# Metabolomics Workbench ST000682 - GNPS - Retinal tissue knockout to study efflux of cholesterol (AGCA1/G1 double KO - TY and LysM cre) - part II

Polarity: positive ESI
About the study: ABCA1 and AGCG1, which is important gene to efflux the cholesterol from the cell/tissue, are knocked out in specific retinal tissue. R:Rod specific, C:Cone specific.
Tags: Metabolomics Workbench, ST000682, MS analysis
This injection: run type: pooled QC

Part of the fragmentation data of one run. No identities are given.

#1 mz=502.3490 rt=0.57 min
mz,intensity
453.1687,100
88.1129,96

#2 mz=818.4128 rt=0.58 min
mz,intensity
818.4138,27
516.3329,7
502.3183,6
432.2387,61
415.2121,100
404.2080,18
387.1812,27
281.1387,5
267.1231,2
135.0801,2
119.0855,8

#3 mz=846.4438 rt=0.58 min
mz,intensity
846.4424,33
432.2379,54
416.8548,2
416.3872,2
415.2115,100
413.8961,3
397.2018,6
295.1178,6
281.1384,18
135.0801,6
119.0852,15

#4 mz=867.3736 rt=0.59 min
mz,intensity
867.3717,38
455.0641,10
454.8832,13
454.7216,34
454.3951,23
454.2537,6
454.0583,16
453.1667,100
451.7298,6
437.1944,6

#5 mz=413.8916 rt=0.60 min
mz,intensity
330.3259,7
330.3008,65
330.2744,15
330.1968,35
313.2563,5
313.2311,27
313.1521,61
295.2243,61
281.1789,8
277.2235,20
257.0547,15
235.2090,8
205.0964,10
205.0774,9
175.1547,13
169.0731,8
159.0790,15
149.0223,100
133.0593,10
123.0802,8
120.0912,11
119.0865,20

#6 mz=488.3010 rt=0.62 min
mz,intensity
488.2993,42
485.2693,6
485.1971,3
473.2633,100
437.1935,14
74.0973,17

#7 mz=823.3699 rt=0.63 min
mz,intensity
823.3752,29
503.3197,40
488.3012,4
473.2632,4
453.1654,2
437.1927,100
409.1621,12

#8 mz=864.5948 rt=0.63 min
mz,intensity
823.3729,25
503.3208,10
437.1935,100
415.2114,2
409.1638,12

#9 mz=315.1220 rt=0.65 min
mz,intensity
288.2894,73
271.2272,37
271.1871,3
257.1765,2
253.1798,3
239.1653,3
235.2070,3
221.1524,3
217.1939,2
193.1585,2
187.1100,2
149.0592,100
105.0328,3

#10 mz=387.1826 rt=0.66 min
mz,intensity
369.2068,2
332.1495,3
331.1306,100
315.1226,13
275.0675,11
267.1227,2
231.0778,6
227.0474,3
175.0146,42
149.0596,52
133.0648,3
121.0648,6
105.0703,21

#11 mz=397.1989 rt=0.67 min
mz,intensity
397.2009,46
387.1908,100
331.1308,82
315.1258,4
275.0666,8
231.0772,5
227.0484,2
199.1098,2
175.0151,29
133.0653,7
119.0855,60

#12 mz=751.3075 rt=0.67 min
mz,intensity
751.3137,12
453.1683,3
437.1940,100
397.2003,14
387.1920,11
337.1043,10
331.1303,7

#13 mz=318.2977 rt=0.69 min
mz,intensity
318.3014,100
283.1815,5
281.2592,11
281.2119,5
281.1383,96
274.2689,4
271.2180,7
271.1465,9
269.1797,7
263.1481,5
263.1286,4
255.1572,11
212.2371,4
151.0291,22
150.1110,9
150.0257,16
149.0254,10
147.0641,15
135.0794,80
133.0637,41
132.1010,11
129.0538,5

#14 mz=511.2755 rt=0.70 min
mz,intensity
511.2686,7
494.2189,10
460.3358,3
460.2695,85
453.1691,3
452.1660,8
443.2064,27
417.2806,3
417.2168,100
416.2130,2
415.2111,34
399.2081,2
318.3061,3
283.1451,2
281.1373,6
135.0806,4
119.0855,4
97.0763,9

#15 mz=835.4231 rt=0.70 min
mz,intensity
835.4255,45
511.2801,4
494.2162,4
460.2713,13
453.1670,2
452.1680,4
443.2065,4
439.2311,4
421.2202,100
420.2197,2
417.2193,15
415.2105,5

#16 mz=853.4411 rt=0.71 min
mz,intensity
835.4270,6
439.2007,68
438.1978,100
437.1937,68
421.2201,9

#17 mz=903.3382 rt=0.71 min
mz,intensity
903.3402,31
867.3636,7
853.4060,53
489.1356,22
439.2018,69
438.1984,100
437.1937,72

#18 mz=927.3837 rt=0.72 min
mz,intensity
927.3843,52
903.3401,29
867.3638,41
853.4040,13
513.1793,100
489.1331,19
471.1704,6
453.1589,7
439.2003,9
438.1939,15
437.1954,10

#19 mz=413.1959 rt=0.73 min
mz,intensity
413.1997,11
395.1734,3
295.2270,5
295.1179,11
279.1245,13
277.2166,11
263.1291,4
165.0105,2
161.0954,2
159.1220,2
151.0744,2
133.0640,100
129.0638,3
119.0851,8
69.0335,3
59.0646,2

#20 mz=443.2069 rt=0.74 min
mz,intensity
443.2016,4
435.2499,14
435.1679,16
418.2183,100
417.2198,4
415.2133,14
379.1003,2
284.1467,4
283.1423,6
282.1444,2
281.1396,4
229.0015,10
183.0394,5
165.0292,3
137.0839,3
136.0853,7
135.0797,17
133.0641,3
121.0922,2
120.0893,6
119.0839,21

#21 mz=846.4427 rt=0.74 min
mz,intensity
846.4423,37
453.1681,6
432.2372,48
415.2106,100
413.8946,2
397.2012,4
295.1171,4
281.1378,14
135.0796,5
119.0849,13

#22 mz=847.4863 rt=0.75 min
mz,intensity
433.2430,28
432.2385,29
416.2156,57
415.2118,100
282.1412,2
281.1383,7
135.0798,3
120.0885,2
119.0852,9

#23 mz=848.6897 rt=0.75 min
mz,intensity
434.2441,17
433.2415,32
432.2384,22
417.2183,32
416.2161,100
415.2121,84
282.1411,6
281.1384,8
135.0795,4
120.0882,5
119.0854,14

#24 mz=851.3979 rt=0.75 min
mz,intensity
851.3977,62
438.8783,5
438.7208,4
438.3987,6
438.2568,3
438.0682,3
437.1931,100
435.8073,4
417.2208,3
416.2156,4
415.2129,3

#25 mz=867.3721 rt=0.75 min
mz,intensity
867.3716,41
453.1667,100
451.7301,3
437.1932,21

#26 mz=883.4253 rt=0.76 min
mz,intensity
867.3659,7
469.2078,69
468.1855,4
467.1845,2
455.1712,2
453.1678,100
447.2072,2
437.1928,24
415.2118,6

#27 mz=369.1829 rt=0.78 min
mz,intensity
369.1828,14
313.1175,20
290.2680,100
272.2580,3
242.2463,31
175.0138,2
149.0227,4
83.0506,2

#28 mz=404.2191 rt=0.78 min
mz,intensity
404.2197,6
387.1932,100
369.1830,4
331.1306,59
313.1197,7
290.2689,16
275.0681,5
242.2471,4
231.0773,3
175.0144,16

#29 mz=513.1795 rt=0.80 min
mz,intensity
513.1785,33
473.2650,100
471.1689,5
453.1580,10
439.2010,9
437.1909,15
379.1057,3
337.0948,2

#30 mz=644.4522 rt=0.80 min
mz,intensity
644.4529,25
513.1815,20
473.2652,35
471.1716,4
453.1604,6
439.1997,3
437.1935,5
379.1093,2
230.2469,100

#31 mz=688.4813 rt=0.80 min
mz,intensity
644.4492,30
513.1830,13
473.2632,18
471.1674,2
453.1574,3
437.1954,2
274.2737,37
230.2477,100

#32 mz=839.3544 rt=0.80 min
mz,intensity
839.3428,27
688.4903,11
644.4573,20
513.1790,7
473.2661,12
453.1668,100
437.1928,2
425.1485,35
274.2736,47
230.2468,38
212.2359,3

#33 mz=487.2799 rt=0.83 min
mz,intensity
487.2799,53
449.2169,2
449.1497,22
438.1970,100
393.0856,21
337.0230,12
59.0624,16

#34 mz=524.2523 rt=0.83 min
mz,intensity
524.2579,17
507.2259,7
487.2813,12
451.1648,100
449.1468,2
438.1968,11
433.1513,7
395.1016,16
393.0875,2
387.1927,8
377.0891,5
331.1309,10

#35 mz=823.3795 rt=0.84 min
mz,intensity
823.3802,57
524.2613,10
507.2283,3
487.2819,2
455.1698,4
453.1667,4
451.1651,68
439.1989,3
438.1983,6
437.1934,100
433.1564,6
409.1724,26
408.1872,3
407.1803,2
395.1020,14
387.1927,6
377.0911,4
331.1322,8

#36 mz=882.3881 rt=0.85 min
mz,intensity
823.3766,65
524.2626,3
468.1837,19
467.1819,17
455.1634,3
454.1731,5
453.1689,7
451.1649,14
439.2022,3
438.1975,5
437.1933,100
409.1732,25
408.1871,4
407.1801,2

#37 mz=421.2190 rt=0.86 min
mz,intensity
421.2149,56
327.3044,3
327.2713,4
327.0739,19
304.2999,100
304.2600,2
304.2023,2
287.2203,2
287.1417,5
251.0486,3
233.0404,3
212.2391,15
174.9935,3
153.0709,6
152.0612,4

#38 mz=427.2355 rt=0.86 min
mz,intensity
427.2372,82
421.3556,3
421.2156,64
421.1798,30
410.3276,6
327.2649,5
327.2469,3
327.2162,2
327.1711,2
327.0790,22
304.3000,100
287.1477,13
251.0461,2
233.0400,3
228.0930,3
212.2383,9
159.0954,2
153.0720,10
119.0860,6
59.0633,76

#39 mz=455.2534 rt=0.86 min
mz,intensity
455.2531,100
438.3525,1
427.3495,6
427.3018,1
427.2332,50
427.1742,2
427.1380,4
427.1157,1
421.2701,1
421.2090,36
410.3268,2
327.0789,7
304.3010,37
287.1510,2
287.1369,2
239.1451,1
212.2410,3
153.0744,2
59.0628,52

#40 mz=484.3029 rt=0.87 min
mz,intensity
455.2552,59
455.1688,100
427.2394,14
421.2104,12
327.0808,3
304.3030,8
88.1131,15

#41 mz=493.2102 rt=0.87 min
mz,intensity
493.2119,28
484.3473,3
484.3067,27
455.2545,44
455.1697,100
451.1637,36
433.1564,4
427.2326,12
421.2070,7
421.1720,2
395.1027,13
387.1932,7
377.0876,4
331.1313,11
327.0834,2
304.3030,10
231.0827,2
175.0158,4

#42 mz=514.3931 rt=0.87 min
mz,intensity
514.3964,53
497.3681,13
493.2133,55
484.3094,30
455.2580,47
455.1682,100
454.1585,11
451.1635,54
433.1624,11
427.2396,14
421.2116,8
415.2028,5
395.1022,23
387.1956,10
377.0933,9
371.2284,8
331.1263,19
304.3022,6
177.1132,5
165.0324,5
133.0875,9
100.1128,7

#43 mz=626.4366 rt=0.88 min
mz,intensity
626.4418,13
522.2410,11
514.3932,6
514.3216,3
514.1942,2
505.2262,3
493.2130,3
484.3116,2
455.2607,4
455.1714,5
451.1644,4
449.1486,100
393.0844,42
337.0248,11
260.9926,6
230.2472,43

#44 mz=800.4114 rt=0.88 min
mz,intensity
800.4177,19
626.4411,31
626.3555,4
522.2398,15
514.3903,6
466.1775,3
455.1736,4
449.1476,100
432.2389,30
415.2120,96
399.2043,4
397.2043,4
393.0875,29
386.2117,34
385.1931,4
369.1840,48
337.0241,6
313.1201,8
281.1379,7
230.2475,83
135.0807,4
119.0859,12

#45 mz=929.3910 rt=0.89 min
mz,intensity
929.3973,40
800.4130,9
626.4440,9
522.2434,5
515.1939,100
514.1919,3
473.1486,4
449.1489,22
437.1933,15
432.2397,11
415.2113,47
399.1949,3
393.0853,5
386.2103,13
385.1969,3
369.1822,22
313.1231,5
281.1372,4
230.2491,8

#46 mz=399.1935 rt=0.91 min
mz,intensity
399.1936,31
365.1359,100
360.1789,2
343.1367,47
287.0699,6
227.0480,3
163.0752,34
119.0851,13

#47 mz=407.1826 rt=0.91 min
mz,intensity
407.1812,100
399.3237,2
399.2599,2
399.1947,21
365.1353,53
361.1751,1
360.1826,1
351.0951,2
343.1306,39
287.0667,8
283.1046,1
235.1506,1
227.0473,4
175.0127,1
163.0741,7
133.0627,2

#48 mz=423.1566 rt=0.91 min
mz,intensity
423.1574,56
407.1836,100
406.1670,6
399.1979,12
365.1367,29
351.0969,2
343.1674,2
343.1302,15
287.0671,3

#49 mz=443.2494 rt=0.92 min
mz,intensity
423.2574,3
423.2357,2
423.1547,70
407.1816,100
406.1700,9
399.2572,3
399.1980,10
365.1376,25
351.0893,3
350.1022,7
343.1344,18
287.0632,3
147.1182,4
119.0856,10
59.0629,52

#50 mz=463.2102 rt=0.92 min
mz,intensity
463.2122,13
457.2569,36
453.1690,100
443.2524,4
423.1540,6
407.1827,3
161.1327,6
59.0624,10

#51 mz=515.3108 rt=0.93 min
mz,intensity
515.3123,100
498.3677,1
497.3068,1
473.1454,3
463.3005,1
463.2135,10
457.3148,1
457.2508,20
457.1664,1
453.1668,48
443.2560,1
423.1618,2
409.1755,1
407.1848,2
161.1294,1
119.0861,1
59.0630,27

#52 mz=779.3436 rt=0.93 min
mz,intensity
779.3348,9
515.3976,3
515.3126,100
515.1992,9
473.1410,5
463.2162,7
457.2591,12
453.1688,32
437.1937,28
365.1361,27

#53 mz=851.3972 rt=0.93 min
mz,intensity
851.3988,24
779.3405,2
515.3133,17
453.1676,7
437.1937,100
365.1364,8

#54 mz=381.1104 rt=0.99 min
mz,intensity
381.1093,11
318.3008,100
274.2753,17
256.2624,34

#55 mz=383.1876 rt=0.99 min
mz,intensity
381.2674,2
381.1096,20
318.3002,100
301.2693,2
301.1434,8
300.2899,3
283.2624,3
274.2728,19
256.2615,27
133.0641,3

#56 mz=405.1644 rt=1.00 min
mz,intensity
405.1645,26
388.1948,5
385.3427,10
385.3056,5
385.1990,12
385.1632,4
383.3313,37
381.2650,5
381.1091,13
367.1924,5
349.1034,14
318.3004,71
301.1436,17
300.2952,5
293.0349,6
283.2591,4
274.2757,13
256.2643,18
251.1285,40
235.1371,5
187.1119,5
133.0635,100

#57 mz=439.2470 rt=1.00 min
mz,intensity
439.2451,37
405.2523,4
405.1689,19
388.1901,3
385.3401,4
385.3061,3
385.2031,3
383.3322,19
381.1121,11
349.0963,12
337.1830,3
318.2999,36
301.1344,3
274.2700,6
261.1130,33
256.2626,7
251.1250,19
175.0128,3
135.0825,3
133.0643,27
119.0854,100
117.0701,3

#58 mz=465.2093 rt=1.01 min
mz,intensity
465.2076,18
458.3724,4
458.3449,9
458.2587,100
441.2256,35
439.2494,32
439.1966,39
405.1637,26
385.2914,8
383.3299,7
381.1119,6
356.2242,5
349.0963,5
337.1786,7
318.2961,14
261.1140,18
162.1339,13
161.1295,12
159.1158,6
133.1011,5
133.0651,6
59.0627,10

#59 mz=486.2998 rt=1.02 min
mz,intensity
486.2966,83
469.2539,11
469.1917,7
465.3575,6
465.3265,8
465.2878,9
465.2208,100
465.1726,8
458.3078,8
458.2590,44
441.2253,15
439.2445,18
439.1978,22
430.2658,6
405.1700,26
349.0901,5
337.1777,7
261.1111,11
173.1342,5
133.0616,6
119.0845,8
88.1125,34

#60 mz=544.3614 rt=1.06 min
mz,intensity
544.3589,100
527.1894,3
495.3254,6
495.2164,76
457.2943,5
435.2418,2
435.1593,22
184.0745,11
88.1129,15

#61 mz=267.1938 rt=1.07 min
mz,intensity
211.1098,15
155.0459,22
149.0233,100
98.9840,50

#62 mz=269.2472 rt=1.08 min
mz,intensity
267.2324,7
267.1726,45
252.1885,4
251.1807,3
249.1931,3
211.1078,33
207.1786,3
191.1702,6
190.1632,3
155.0469,30
149.1328,5
149.0221,100
143.1495,3
137.1357,4
133.1002,7
133.0683,3
125.1015,3
123.1116,6
121.1046,3
81.0693,3
57.0735,3
55.0610,3

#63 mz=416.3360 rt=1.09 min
mz,intensity
416.3366,20
399.2357,27
399.1943,5
351.2471,8
351.0988,49
337.2146,22
337.1815,5
337.1349,7
321.2394,58
313.1448,21
277.0799,4
265.1403,5
205.0835,10
187.1126,6
159.1193,5
149.0252,7
136.0823,7
135.0797,12
134.0665,4
133.0631,7
120.0886,56
119.0858,100
